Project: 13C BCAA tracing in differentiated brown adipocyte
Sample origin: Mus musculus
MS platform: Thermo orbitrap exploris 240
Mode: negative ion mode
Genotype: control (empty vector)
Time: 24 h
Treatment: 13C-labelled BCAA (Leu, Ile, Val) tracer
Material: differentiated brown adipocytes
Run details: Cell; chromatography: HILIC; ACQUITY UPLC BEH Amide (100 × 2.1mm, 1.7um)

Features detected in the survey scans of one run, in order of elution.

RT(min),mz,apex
10.02,348.934,1.0e5
10.03,250.982,1.6e5
10.03,211.931,9.1e4
10.04,162.956,1.4e5
10.06,414.875,1.9e5
10.06,396.865,1.3e5
10.06,96.960,8.3e4
10.11,181.009,1.1e5
10.15,336.899,9.4e5
10.15,418.901,2.3e5
10.17,335.902,2.5e5
10.17,360.934,9.7e4
10.18,340.924,1.9e5
10.20,94.981,7.2e5
10.25,417.905,7.3e4
10.27,257.925,8.2e4
10.31,440.872,1.3e5
10.32,258.921,3.0e5
10.32,380.905,2.2e5
10.32,275.935,1.7e5
10.32,277.931,1.1e5
10.32,241.001,1.1e5
10.32,299.972,9.0e4
10.34,276.932,6.6e5
10.35,343.898,1.2e5
10.36,404.941,8.1e4
10.36,278.928,7.8e4
10.38,379.909,1.2e5
10.44,146.966,7.2e5
10.45,212.075,8.3e4
10.46,339.927,8.7e5
10.46,198.954,1.4e5
10.46,341.924,8.8e4
10.46,382.937,7.8e4
10.48,303.997,3.4e5
10.48,356.941,2.8e5
10.48,338.930,2.4e5
10.48,383.934,1.5e5
10.48,330.919,1.5e5
10.48,279.961,1.3e5
